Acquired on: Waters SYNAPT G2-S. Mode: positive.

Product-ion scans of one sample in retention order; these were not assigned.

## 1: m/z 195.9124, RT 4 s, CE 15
(100.074, 280)
(118.920, 514)
(118.924, 419)
(118.930, 999)
(120.952, 693)
(124.902, 213)
(132.905, 240)
(133.981, 786)
(138.964, 293)
(151.920, 240)
(153.090, 222)
(158.969, 519)
(173.811, 253)
(181.192, 506)

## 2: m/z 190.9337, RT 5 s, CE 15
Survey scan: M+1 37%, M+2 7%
(107.049, 395)
(113.964, 999)
(116.932, 465)
(130.076, 349)
(135.044, 697)
(152.980, 418)
(161.136, 743)

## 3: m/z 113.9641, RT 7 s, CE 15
(105.296, 999)

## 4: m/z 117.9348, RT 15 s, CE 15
(104.102, 636)
(111.150, 999)
(115.052, 534)

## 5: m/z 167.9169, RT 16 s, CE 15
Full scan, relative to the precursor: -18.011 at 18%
(112.954, 854)
(127.033, 999)
(128.060, 954)

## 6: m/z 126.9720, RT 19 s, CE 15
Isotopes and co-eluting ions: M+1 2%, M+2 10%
(114.231, 999)

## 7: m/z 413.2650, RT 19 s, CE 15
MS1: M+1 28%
(128.011, 340)
(189.016, 268)
(190.850, 258)
(190.871, 566)
(249.836, 360)
(264.804, 999)
(267.850, 385)
(284.826, 299)
(293.833, 350)
(320.755, 247)
(331.792, 278)
(340.763, 268)
(357.760, 546)
(413.271, 370)

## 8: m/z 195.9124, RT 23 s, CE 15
(114.977, 322)
(118.922, 542)
(119.968, 390)
(128.157, 254)
(135.093, 406)
(136.930, 779)
(138.951, 372)
(138.966, 999)
(140.955, 322)
(142.905, 593)
(152.162, 288)
(165.945, 948)
(168.867, 305)
(178.084, 322)

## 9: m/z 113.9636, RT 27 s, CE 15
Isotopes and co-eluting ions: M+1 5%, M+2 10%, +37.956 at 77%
(105.429, 999)

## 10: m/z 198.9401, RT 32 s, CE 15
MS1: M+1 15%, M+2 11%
(107.016, 347)
(108.961, 802)
(118.967, 260)
(121.924, 325)
(121.946, 497)
(126.971, 423)
(128.020, 477)
(140.914, 451)
(140.918, 892)
(141.009, 336)
(142.948, 390)
(144.956, 282)
(154.937, 260)
(158.930, 999)

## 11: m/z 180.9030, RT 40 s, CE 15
(110.056, 999)
(110.060, 535)

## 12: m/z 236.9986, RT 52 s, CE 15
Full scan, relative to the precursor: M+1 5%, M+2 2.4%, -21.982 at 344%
(106.066, 999)
(111.966, 420)
(136.086, 796)
(147.066, 376)
(152.061, 507)
(153.000, 389)
(154.940, 376)
(167.077, 420)
(168.089, 811)
(174.997, 434)
(180.080, 869)
(189.967, 565)
(190.093, 362)
(214.883, 420)

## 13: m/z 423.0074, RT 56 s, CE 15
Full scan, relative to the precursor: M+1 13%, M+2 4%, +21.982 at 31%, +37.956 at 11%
(106.981, 141)
(122.976, 200)
(124.992, 999)
(126.971, 166)
(132.987, 76)
(140.985, 124)
(142.032, 76)
(150.971, 86)
(168.981, 184)
(169.986, 95)
(186.993, 106)
(230.981, 77)
(249.049, 66)
(328.081, 90)

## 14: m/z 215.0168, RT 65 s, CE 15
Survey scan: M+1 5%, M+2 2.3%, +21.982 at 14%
(102.073, 458)
(111.962, 197)
(112.075, 458)
(118.920, 165)
(119.050, 224)
(130.051, 999)
(136.078, 463)
(151.007, 160)
(152.110, 160)
(154.802, 181)
(158.081, 703)
(163.056, 144)
(171.149, 421)
(175.110, 325)

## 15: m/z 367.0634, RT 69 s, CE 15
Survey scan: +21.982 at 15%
(104.013, 753)
(110.072, 835)
(112.049, 835)
(115.980, 704)
(118.064, 819)
(133.102, 999)
(136.087, 753)
(139.052, 786)
(148.077, 753)
(150.055, 884)
(178.972, 720)
(185.979, 639)
(186.021, 966)
(216.016, 704)

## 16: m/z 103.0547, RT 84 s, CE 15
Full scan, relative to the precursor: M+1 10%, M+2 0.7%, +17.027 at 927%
(103.056, 999)

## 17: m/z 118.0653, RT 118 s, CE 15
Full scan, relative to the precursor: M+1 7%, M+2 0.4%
(103.053, 176)
(118.066, 999)

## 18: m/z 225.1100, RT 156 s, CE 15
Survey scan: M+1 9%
(117.072, 454)
(121.991, 545)
(124.008, 960)
(152.128, 791)
(153.069, 675)
(155.071, 908)
(159.071, 428)
(160.110, 402)
(164.806, 999)
(166.097, 363)
(181.098, 610)
(196.082, 376)
(223.139, 415)
(225.111, 441)

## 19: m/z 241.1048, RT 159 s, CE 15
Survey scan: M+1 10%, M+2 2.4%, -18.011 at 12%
(110.975, 622)
(131.084, 491)
(137.888, 508)
(143.036, 655)
(154.050, 524)
(156.079, 999)
(156.095, 720)
(156.997, 459)
(159.015, 606)
(159.077, 524)
(195.076, 655)
(196.070, 786)
(196.888, 491)
(239.090, 508)

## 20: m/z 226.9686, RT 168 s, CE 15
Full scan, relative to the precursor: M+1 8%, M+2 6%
(107.048, 92)
(122.977, 129)
(124.007, 115)
(132.008, 322)
(146.008, 136)
(147.962, 134)
(147.984, 999)
(148.032, 92)
(148.988, 178)
(153.068, 168)
(167.070, 187)
(188.070, 87)
(197.041, 170)
(211.085, 87)

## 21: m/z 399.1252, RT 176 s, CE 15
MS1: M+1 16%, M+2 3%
(135.015, 40)
(174.023, 41)
(200.034, 32)
(207.070, 216)
(223.063, 42)
(223.094, 251)
(224.095, 106)
(225.077, 61)
(225.111, 38)
(227.125, 999)
(268.117, 49)
(277.126, 32)

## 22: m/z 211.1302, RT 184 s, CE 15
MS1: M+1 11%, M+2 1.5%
(101.070, 599)
(105.070, 533)
(113.939, 710)
(115.056, 910)
(123.069, 488)
(126.030, 666)
(128.062, 525)
(134.104, 488)
(141.046, 666)
(152.052, 466)
(155.025, 999)
(164.975, 599)
(173.092, 621)
(179.037, 533)

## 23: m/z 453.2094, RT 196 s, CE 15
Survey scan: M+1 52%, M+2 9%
(105.072, 426)
(177.983, 331)
(182.100, 453)
(199.020, 324)
(239.146, 324)
(250.196, 642)
(268.060, 318)
(277.141, 999)
(277.175, 548)
(277.183, 368)
(278.177, 551)
(289.057, 331)
(297.298, 351)
(453.205, 520)

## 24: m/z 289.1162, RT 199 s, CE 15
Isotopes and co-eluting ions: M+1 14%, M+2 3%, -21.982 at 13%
(147.080, 73)
(165.057, 107)
(168.104, 80)
(192.873, 77)
(201.099, 159)
(202.084, 90)
(205.987, 109)
(215.075, 90)
(222.818, 109)
(229.875, 111)
(247.104, 158)
(250.252, 80)
(264.099, 86)
(289.119, 999)

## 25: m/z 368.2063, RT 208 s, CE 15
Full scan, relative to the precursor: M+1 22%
(105.072, 747)
(117.067, 542)
(132.907, 554)
(143.088, 614)
(147.080, 589)
(159.113, 686)
(161.031, 686)
(161.094, 554)
(171.083, 518)
(204.099, 566)
(251.906, 735)
(303.131, 999)
(350.734, 494)
(368.203, 665)

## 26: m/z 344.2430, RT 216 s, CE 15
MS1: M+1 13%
(112.990, 471)
(149.119, 471)
(165.053, 999)
(189.954, 412)
(200.016, 388)
(202.021, 918)
(204.091, 389)
(217.013, 400)
(245.047, 389)
(265.001, 471)
(269.130, 389)
(299.018, 377)
(303.747, 389)
(310.147, 777)

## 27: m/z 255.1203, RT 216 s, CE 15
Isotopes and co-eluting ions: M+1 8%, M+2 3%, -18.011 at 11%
(106.016, 999)
(129.003, 557)
(130.125, 871)
(132.930, 456)
(138.962, 657)
(146.070, 528)
(155.054, 485)
(165.057, 785)
(166.932, 442)
(168.918, 785)
(173.991, 541)
(198.934, 457)
(229.055, 428)
(239.029, 414)

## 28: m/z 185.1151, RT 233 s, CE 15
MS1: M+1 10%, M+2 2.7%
(111.044, 737)
(114.032, 727)
(115.052, 999)
(127.056, 691)
(128.064, 683)
(140.967, 737)
(141.069, 909)
(145.895, 875)
(156.040, 967)
(171.080, 829)

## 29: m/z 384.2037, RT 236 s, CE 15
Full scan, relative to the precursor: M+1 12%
(137.057, 155)
(141.017, 188)
(151.978, 150)
(154.979, 309)
(175.147, 188)
(191.044, 230)
(191.092, 158)
(245.083, 192)
(311.306, 155)
(328.090, 196)
(345.426, 155)
(347.008, 176)
(367.135, 155)
(384.203, 999)

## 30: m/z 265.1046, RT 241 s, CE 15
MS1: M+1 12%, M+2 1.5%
(121.065, 567)
(123.079, 552)
(128.062, 570)
(133.910, 567)
(153.022, 999)
(156.891, 615)
(158.087, 610)
(165.054, 537)
(171.082, 567)
(185.131, 656)
(191.072, 522)
(207.099, 984)
(230.096, 969)
(254.166, 581)

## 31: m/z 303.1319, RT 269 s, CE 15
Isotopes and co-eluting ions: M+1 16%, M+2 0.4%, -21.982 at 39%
(105.070, 242)
(119.087, 183)
(147.116, 288)
(153.019, 999)
(154.021, 154)
(165.129, 90)
(175.110, 243)
(177.055, 120)
(193.121, 123)
(200.102, 115)
(209.877, 116)
(216.106, 99)
(227.883, 202)
(265.074, 85)

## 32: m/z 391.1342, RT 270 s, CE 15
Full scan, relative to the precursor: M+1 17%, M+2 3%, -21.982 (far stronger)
(149.025, 430)
(197.036, 197)
(197.134, 251)
(200.019, 221)
(215.099, 257)
(221.012, 245)
(277.070, 203)
(292.890, 269)
(304.955, 197)
(311.809, 197)
(331.149, 185)
(343.795, 197)
(391.130, 215)
(391.138, 999)

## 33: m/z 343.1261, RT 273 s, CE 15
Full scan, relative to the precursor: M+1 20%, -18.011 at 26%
(109.980, 613)
(111.888, 840)
(142.960, 636)
(163.110, 749)
(167.118, 726)
(201.903, 931)
(203.086, 590)
(205.039, 568)
(217.161, 636)
(257.824, 545)
(268.104, 999)
(282.102, 704)
(292.053, 749)
(305.059, 772)

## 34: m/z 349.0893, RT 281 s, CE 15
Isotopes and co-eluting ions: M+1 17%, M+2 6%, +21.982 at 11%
(107.086, 661)
(117.070, 471)
(145.102, 406)
(163.939, 999)
(176.143, 378)
(197.148, 635)
(201.164, 391)
(204.020, 419)
(205.051, 729)
(221.049, 500)
(247.060, 391)
(255.108, 405)
(255.180, 472)
(302.114, 567)

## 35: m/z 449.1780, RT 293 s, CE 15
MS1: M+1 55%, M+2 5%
(115.054, 27)
(123.044, 18)
(143.051, 29)
(148.047, 16)
(152.106, 20)
(161.061, 15)
(171.046, 39)
(189.054, 231)
(190.058, 17)
(274.144, 190)
(275.154, 19)
(276.159, 29)
(277.141, 20)
(449.178, 999)

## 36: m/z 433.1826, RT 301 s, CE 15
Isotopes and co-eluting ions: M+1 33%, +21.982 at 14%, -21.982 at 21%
(148.971, 827)
(159.120, 702)
(190.006, 546)
(202.915, 812)
(222.935, 531)
(249.822, 546)
(257.153, 999)
(258.158, 562)
(260.041, 749)
(307.101, 890)
(326.993, 671)
(327.051, 562)
(351.067, 640)
(393.187, 624)

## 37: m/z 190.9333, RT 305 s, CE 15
(105.069, 431)
(106.073, 717)
(110.976, 973)
(117.068, 922)
(118.075, 794)
(120.970, 359)
(133.066, 563)
(133.922, 487)
(146.060, 999)
(189.074, 435)

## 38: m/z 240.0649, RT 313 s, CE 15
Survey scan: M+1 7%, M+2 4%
(100.992, 267)
(107.014, 196)
(119.968, 348)
(122.069, 250)
(132.996, 196)
(134.900, 330)
(141.072, 217)
(151.077, 999)
(161.040, 277)
(177.093, 544)
(177.948, 302)
(182.109, 232)
(186.864, 196)
(203.103, 294)

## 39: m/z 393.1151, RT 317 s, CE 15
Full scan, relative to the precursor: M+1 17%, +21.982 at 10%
(108.055, 199)
(141.060, 247)
(170.061, 271)
(186.990, 199)
(206.014, 194)
(217.084, 999)
(218.086, 179)
(220.008, 252)
(227.939, 184)
(261.046, 213)
(266.968, 204)
(298.322, 189)
(307.043, 194)
(393.116, 223)

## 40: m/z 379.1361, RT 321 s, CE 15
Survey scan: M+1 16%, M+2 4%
(149.063, 66)
(153.111, 81)
(167.996, 97)
(170.058, 68)
(190.059, 72)
(218.026, 85)
(231.102, 77)
(248.896, 91)
(259.171, 131)
(268.326, 68)
(298.029, 107)
(323.892, 70)
(346.386, 72)
(379.137, 999)

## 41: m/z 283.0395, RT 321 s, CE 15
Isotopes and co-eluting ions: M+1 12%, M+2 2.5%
(118.922, 257)
(132.974, 300)
(134.097, 599)
(140.904, 328)
(144.100, 369)
(153.057, 250)
(181.929, 293)
(207.991, 614)
(209.875, 999)
(210.019, 254)
(210.025, 531)
(211.028, 549)
(227.130, 371)
(277.783, 300)

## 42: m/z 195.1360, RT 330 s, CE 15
(113.960, 338)
(115.966, 363)
(130.063, 291)
(136.085, 272)
(138.067, 418)
(138.962, 926)
(145.103, 301)
(156.974, 999)
(157.101, 381)
(165.069, 454)
(168.093, 636)
(170.063, 599)
(177.072, 509)
(182.957, 272)

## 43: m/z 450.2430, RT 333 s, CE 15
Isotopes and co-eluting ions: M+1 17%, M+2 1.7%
(112.075, 34)
(123.045, 142)
(138.091, 94)
(203.071, 62)
(274.142, 37)
(276.160, 999)
(277.139, 51)
(277.163, 136)
(277.177, 48)
(450.243, 369)

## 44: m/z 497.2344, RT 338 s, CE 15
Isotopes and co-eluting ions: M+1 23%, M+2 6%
(194.083, 301)
(257.125, 221)
(264.069, 188)
(275.311, 659)
(282.838, 217)
(321.162, 278)
(321.203, 999)
(321.932, 264)
(322.207, 221)
(323.181, 188)
(437.053, 184)
(439.084, 226)
(459.189, 188)
(460.920, 391)

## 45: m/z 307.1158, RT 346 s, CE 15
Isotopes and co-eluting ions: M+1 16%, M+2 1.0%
(107.085, 133)
(119.088, 96)
(121.100, 86)
(140.047, 81)
(192.996, 88)
(209.875, 999)
(210.873, 89)
(227.884, 220)
(235.150, 75)
(245.113, 79)
(247.093, 79)
(250.898, 225)
(291.153, 86)
(307.117, 279)

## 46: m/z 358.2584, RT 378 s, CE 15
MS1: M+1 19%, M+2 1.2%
(103.053, 255)
(105.070, 371)
(107.086, 346)
(110.104, 181)
(130.077, 388)
(147.079, 304)
(163.114, 357)
(171.114, 158)
(181.100, 230)
(183.116, 213)
(211.113, 162)
(227.138, 171)
(281.175, 168)
(358.257, 999)

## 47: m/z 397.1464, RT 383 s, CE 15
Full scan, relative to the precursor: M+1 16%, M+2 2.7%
(101.022, 471)
(105.070, 591)
(117.070, 665)
(121.063, 999)
(121.069, 511)
(161.134, 942)
(163.148, 674)
(179.105, 471)
(182.117, 564)
(183.117, 619)
(282.238, 527)
(283.150, 517)
(318.108, 798)
(318.804, 527)

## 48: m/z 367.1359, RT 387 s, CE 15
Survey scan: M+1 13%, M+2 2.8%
(109.101, 680)
(110.102, 634)
(112.048, 707)
(113.061, 585)
(129.067, 999)
(132.998, 560)
(149.097, 792)
(176.078, 560)
(199.021, 589)
(200.117, 695)
(203.069, 766)
(291.089, 597)
(324.204, 682)
(329.076, 573)

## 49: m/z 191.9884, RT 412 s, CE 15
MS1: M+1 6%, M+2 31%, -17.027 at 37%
(107.049, 999)
(107.085, 407)
(112.963, 185)
(113.967, 259)
(114.035, 518)
(116.058, 715)
(120.090, 407)
(132.995, 259)
(142.049, 506)
(145.040, 259)
(153.068, 481)
(161.116, 222)
(165.071, 234)
(178.080, 432)

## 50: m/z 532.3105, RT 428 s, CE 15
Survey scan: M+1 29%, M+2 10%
(195.176, 183)
(210.191, 166)
(213.057, 192)
(213.090, 179)
(265.194, 153)
(266.119, 187)
(348.287, 192)
(357.206, 515)
(359.217, 999)
(359.225, 343)
(359.255, 179)
(360.257, 158)
(467.004, 332)
(532.313, 732)

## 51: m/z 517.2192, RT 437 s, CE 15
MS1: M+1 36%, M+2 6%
(127.003, 452)
(178.991, 452)
(199.023, 999)
(239.183, 479)
(328.942, 547)
(339.192, 520)
(341.203, 465)
(345.168, 588)
(377.213, 506)
(427.233, 794)
(436.182, 547)
(448.294, 452)
(479.083, 465)
(481.398, 602)

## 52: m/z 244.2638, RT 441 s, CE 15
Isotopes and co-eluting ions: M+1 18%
(102.968, 500)
(105.070, 999)
(119.020, 482)
(129.071, 412)
(135.119, 551)
(142.073, 396)
(150.090, 379)
(157.030, 465)
(160.110, 431)
(162.031, 362)
(162.102, 517)
(187.876, 429)
(237.055, 500)
(239.181, 362)

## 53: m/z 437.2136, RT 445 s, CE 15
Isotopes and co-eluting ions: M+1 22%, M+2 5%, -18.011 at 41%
(119.018, 583)
(145.106, 999)
(148.980, 937)
(156.021, 624)
(251.119, 562)
(256.186, 541)
(280.915, 687)
(293.976, 624)
(374.906, 916)
(391.134, 562)
(400.860, 728)
(420.222, 583)
(423.165, 770)
(437.210, 666)

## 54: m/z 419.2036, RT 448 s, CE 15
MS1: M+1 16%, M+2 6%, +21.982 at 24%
(119.084, 441)
(147.082, 402)
(166.043, 428)
(183.987, 441)
(203.182, 636)
(214.919, 610)
(221.001, 480)
(233.042, 363)
(238.877, 415)
(243.132, 661)
(281.300, 428)
(363.257, 506)
(385.968, 999)
(387.304, 714)

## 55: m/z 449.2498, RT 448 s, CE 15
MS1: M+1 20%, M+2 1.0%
(143.019, 115)
(185.130, 113)
(255.206, 92)
(275.101, 122)
(365.822, 108)
(370.139, 85)
(409.262, 103)
(420.271, 138)
(431.234, 719)
(431.245, 999)
(432.243, 430)
(433.247, 170)
(449.245, 557)
(449.255, 782)

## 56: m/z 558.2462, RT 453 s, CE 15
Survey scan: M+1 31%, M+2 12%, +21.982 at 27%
(142.937, 129)
(142.941, 378)
(319.376, 158)
(321.934, 108)
(348.159, 96)
(438.298, 999)
(439.300, 125)
(439.308, 95)
(455.175, 121)
(461.277, 126)
(461.287, 125)
(488.888, 93)
(507.216, 155)
(545.902, 121)

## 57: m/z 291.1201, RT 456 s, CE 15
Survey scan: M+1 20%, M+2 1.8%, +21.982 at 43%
(109.102, 490)
(136.913, 438)
(155.085, 350)
(163.073, 368)
(186.919, 613)
(189.129, 333)
(191.071, 999)
(208.032, 438)
(209.090, 508)
(227.089, 525)
(246.199, 648)
(251.040, 525)
(274.284, 333)
(278.140, 753)

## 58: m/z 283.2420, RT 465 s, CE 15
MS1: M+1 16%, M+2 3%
(116.065, 345)
(117.069, 413)
(142.128, 999)
(145.103, 386)
(147.116, 306)
(200.956, 346)
(210.128, 386)
(217.885, 519)
(221.095, 398)
(236.065, 400)
(256.093, 413)
(267.096, 346)
(268.302, 693)
(283.240, 373)

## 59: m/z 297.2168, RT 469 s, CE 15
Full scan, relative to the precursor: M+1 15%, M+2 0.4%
(111.027, 999)
(113.034, 538)
(133.097, 897)
(148.059, 584)
(159.080, 922)
(166.072, 563)
(184.889, 640)
(210.099, 487)
(214.977, 692)
(221.106, 538)
(283.156, 666)

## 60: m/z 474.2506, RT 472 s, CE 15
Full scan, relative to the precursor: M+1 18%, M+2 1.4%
(164.921, 408)
(170.983, 352)
(213.152, 521)
(237.820, 521)
(294.171, 366)
(303.109, 521)
(310.054, 394)
(330.077, 436)
(345.214, 422)
(376.796, 521)
(392.735, 999)
(392.995, 478)
(410.161, 436)
(474.251, 818)

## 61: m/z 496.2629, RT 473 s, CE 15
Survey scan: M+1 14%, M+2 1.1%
(104.876, 588)
(109.101, 705)
(200.203, 509)
(292.191, 490)
(322.154, 999)
(354.802, 450)
(370.042, 862)
(418.785, 450)
(447.870, 450)
(454.052, 548)
(456.001, 450)
(467.224, 705)
(479.210, 529)
(483.217, 764)

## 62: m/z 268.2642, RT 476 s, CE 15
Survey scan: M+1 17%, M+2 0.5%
(105.954, 907)
(109.102, 881)
(111.000, 793)
(122.979, 529)
(148.075, 609)
(151.986, 764)
(167.087, 999)
(214.124, 558)
(246.960, 529)
(250.161, 588)
(262.212, 586)

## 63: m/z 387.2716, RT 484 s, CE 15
(121.031, 66)
(140.004, 46)
(148.040, 32)
(149.020, 61)
(196.835, 30)
(217.110, 42)
(222.907, 86)
(253.115, 30)
(273.167, 30)
(283.262, 34)
(287.099, 62)
(288.981, 75)
(314.017, 53)
(387.271, 999)

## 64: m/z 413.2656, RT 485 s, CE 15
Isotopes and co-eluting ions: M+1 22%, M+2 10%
(132.090, 705)
(143.086, 450)
(144.935, 684)
(147.116, 705)
(156.891, 568)
(173.881, 431)
(197.134, 783)
(225.165, 470)
(258.948, 999)
(266.874, 392)
(329.172, 470)
(339.265, 411)
(347.791, 509)
(397.296, 411)

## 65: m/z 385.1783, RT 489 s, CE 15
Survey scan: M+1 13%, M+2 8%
(117.070, 363)
(177.105, 450)
(184.890, 415)
(205.245, 692)
(225.150, 744)
(268.131, 329)
(272.958, 536)
(274.213, 329)
(287.104, 398)
(311.183, 796)
(319.132, 415)
(367.219, 329)
(382.725, 398)
(385.175, 999)

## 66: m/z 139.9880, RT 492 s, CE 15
(102.864, 999)
(107.294, 330)
(122.045, 280)
(125.108, 771)

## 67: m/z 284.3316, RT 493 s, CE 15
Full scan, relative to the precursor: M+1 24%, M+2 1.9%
(107.069, 350)
(164.931, 699)
(185.089, 774)
(189.100, 649)
(217.888, 375)
(235.153, 999)
(238.140, 400)
(241.125, 497)
(284.334, 874)

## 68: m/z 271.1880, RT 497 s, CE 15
(130.910, 278)
(142.912, 370)
(142.965, 426)
(143.082, 333)
(161.138, 444)
(164.921, 999)
(168.063, 628)
(174.103, 518)
(190.117, 370)
(212.802, 759)
(230.136, 537)
(240.229, 278)

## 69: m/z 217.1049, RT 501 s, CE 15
(120.079, 999)
(133.009, 470)
(133.084, 509)
(140.032, 372)
(145.100, 431)
(149.051, 470)
(149.081, 411)
(159.083, 371)
(162.080, 411)
(178.079, 450)
(190.157, 372)
(204.998, 330)
(211.937, 411)
(217.103, 388)

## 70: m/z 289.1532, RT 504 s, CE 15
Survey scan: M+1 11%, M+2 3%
(109.983, 424)
(110.097, 605)
(132.904, 575)
(132.987, 787)
(147.005, 666)
(164.920, 424)
(173.131, 818)
(197.081, 818)
(205.164, 999)
(217.106, 575)
(231.124, 726)
(246.226, 424)
(251.203, 454)
(274.958, 878)

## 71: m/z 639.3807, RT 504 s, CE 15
(433.379, 275)
(442.782, 244)
(479.810, 214)
(490.571, 237)
(509.746, 397)
(575.238, 244)
(582.692, 443)
(598.811, 343)
(608.823, 282)
(620.361, 603)
(621.010, 252)
(627.987, 351)
(639.374, 823)
(639.385, 999)

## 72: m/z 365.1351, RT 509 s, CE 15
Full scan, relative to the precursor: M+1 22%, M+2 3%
(183.087, 500)
(187.074, 770)
(191.107, 874)
(238.870, 582)
(244.186, 458)
(259.138, 895)
(273.716, 687)
(287.215, 416)
(304.892, 999)
(311.685, 624)
(320.158, 479)
(330.939, 416)
(342.956, 666)
(353.249, 437)

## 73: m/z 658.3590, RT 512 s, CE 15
(252.877, 60)
(271.148, 60)
(412.034, 67)
(458.370, 84)
(464.162, 82)
(467.231, 86)
(522.922, 80)
(574.023, 60)
(578.249, 80)
(590.843, 63)
(595.943, 65)
(633.365, 63)
(638.870, 101)
(658.355, 999)

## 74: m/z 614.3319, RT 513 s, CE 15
(177.790, 21)
(206.962, 20)
(263.100, 25)
(288.971, 18)
(463.252, 23)
(476.715, 23)
(512.432, 22)
(517.784, 19)
(537.298, 37)
(545.093, 20)
(554.292, 22)
(578.678, 23)
(580.139, 21)
(614.332, 999)

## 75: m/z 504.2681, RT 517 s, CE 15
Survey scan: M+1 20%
(181.211, 175)
(241.083, 193)
(244.887, 157)
(251.990, 175)
(277.093, 151)
(287.087, 369)
(322.865, 193)
(407.205, 272)
(420.815, 296)
(462.765, 181)
(476.362, 163)
(502.415, 169)
(504.264, 477)
(504.274, 999)

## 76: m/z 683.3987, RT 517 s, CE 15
(296.162, 25)
(354.882, 22)
(397.390, 25)
(398.289, 25)
(428.241, 25)
(580.669, 20)
(639.367, 26)
(654.039, 25)
(654.387, 42)
(654.716, 56)
(655.029, 31)
(660.364, 56)
(664.326, 24)
(683.398, 999)

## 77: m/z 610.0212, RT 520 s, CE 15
(271.132, 8)
(273.145, 7)
(365.924, 9)
(418.899, 8)
(449.240, 9)
(459.695, 8)
(561.333, 7)
(566.323, 7)
(567.100, 10)
(578.704, 7)
(580.669, 9)
(595.277, 8)
(595.328, 10)
(610.022, 999)

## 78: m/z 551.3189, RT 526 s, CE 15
(142.963, 18)
(143.088, 17)
(148.048, 17)
(177.077, 17)
(286.355, 15)
(311.292, 26)
(354.189, 45)
(423.908, 15)
(427.222, 18)
(509.602, 17)
(523.271, 31)
(531.701, 19)
(539.349, 26)
(551.323, 999)

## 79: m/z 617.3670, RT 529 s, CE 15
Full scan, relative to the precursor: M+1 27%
(435.219, 6)
(507.277, 7)
(554.296, 7)
(574.311, 8)
(579.612, 5)
(617.367, 999)

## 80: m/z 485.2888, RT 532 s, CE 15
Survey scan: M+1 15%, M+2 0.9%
(139.072, 8)
(183.100, 7)
(199.089, 25)
(215.089, 11)
(243.120, 13)
(271.227, 7)
(375.203, 8)
(400.668, 10)
(423.224, 8)
(435.846, 9)
(455.133, 14)
(471.744, 10)
(479.244, 22)
(485.290, 999)

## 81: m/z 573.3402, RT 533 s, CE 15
(184.889, 24)
(247.238, 22)
(260.820, 18)
(302.858, 17)
(319.072, 18)
(320.873, 23)
(335.262, 20)
(407.195, 22)
(436.926, 31)
(451.192, 18)
(471.288, 23)
(512.533, 24)
(523.277, 19)
(573.339, 999)

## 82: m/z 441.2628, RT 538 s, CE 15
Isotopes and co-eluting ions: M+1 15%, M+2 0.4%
(171.120, 378)
(180.923, 329)
(257.136, 414)
(289.024, 292)
(291.236, 670)
(316.189, 402)
(362.934, 292)
(385.350, 317)
(386.951, 378)
(415.138, 329)
(419.228, 390)
(423.885, 305)
(438.345, 378)
(441.264, 999)

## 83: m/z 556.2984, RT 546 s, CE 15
(290.880, 166)
(291.057, 173)
(305.138, 132)
(315.176, 112)
(330.892, 166)
(434.830, 125)
(448.470, 125)
(479.246, 112)
(482.487, 105)
(487.280, 118)
(488.987, 115)
(521.177, 112)
(527.392, 112)
(556.301, 999)

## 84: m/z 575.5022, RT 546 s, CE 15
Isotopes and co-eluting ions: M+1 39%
(135.115, 99)
(147.953, 52)
(161.137, 51)
(195.036, 57)
(199.095, 45)
(237.222, 119)
(353.105, 61)
(383.700, 47)
(402.782, 68)
(495.333, 47)
(505.424, 47)
(572.362, 151)
(575.500, 999)
(575.509, 432)

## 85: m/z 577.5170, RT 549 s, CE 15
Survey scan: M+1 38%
(107.085, 138)
(185.074, 135)
(222.115, 124)
(326.315, 98)
(344.875, 124)
(353.841, 116)
(418.771, 106)
(470.000, 153)
(503.777, 131)
(506.095, 120)
(525.645, 135)
(528.809, 142)
(536.500, 153)
(577.519, 999)

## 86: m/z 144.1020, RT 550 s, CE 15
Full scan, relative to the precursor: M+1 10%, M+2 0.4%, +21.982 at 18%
(144.081, 811)
(144.102, 999)

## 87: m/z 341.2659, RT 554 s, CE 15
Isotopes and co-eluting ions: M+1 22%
(176.144, 59)
(189.015, 42)
(190.096, 56)
(222.104, 154)
(250.970, 73)
(253.179, 81)
(281.052, 42)
(282.217, 59)
(282.878, 53)
(283.277, 42)
(289.707, 73)
(300.193, 67)
(322.175, 101)
(341.265, 999)

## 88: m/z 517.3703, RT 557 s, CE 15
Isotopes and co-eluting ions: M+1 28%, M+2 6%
(112.963, 40)
(136.113, 19)
(262.789, 22)
(273.129, 19)
(290.358, 48)
(294.786, 31)
(308.004, 23)
(381.465, 23)
(382.416, 48)
(412.356, 27)
(421.310, 38)
(477.204, 24)
(488.462, 21)
(517.370, 999)

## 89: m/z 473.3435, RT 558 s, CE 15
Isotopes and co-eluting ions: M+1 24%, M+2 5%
(164.081, 10)
(182.976, 9)
(185.993, 9)
(271.156, 15)
(279.294, 10)
(290.185, 13)
(351.241, 10)
(367.150, 19)
(367.186, 11)
(396.259, 16)
(416.726, 13)
(451.499, 9)
(471.403, 11)
(473.345, 999)

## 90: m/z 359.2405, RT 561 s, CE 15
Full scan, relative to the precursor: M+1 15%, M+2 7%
(119.088, 55)
(140.073, 23)
(142.942, 44)
(157.059, 29)
(185.115, 32)
(264.137, 24)
(308.809, 21)
(308.840, 26)
(321.276, 24)
(329.197, 24)
(351.270, 23)
(359.241, 999)

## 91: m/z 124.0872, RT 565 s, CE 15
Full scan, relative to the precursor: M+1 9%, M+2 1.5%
(109.076, 999)
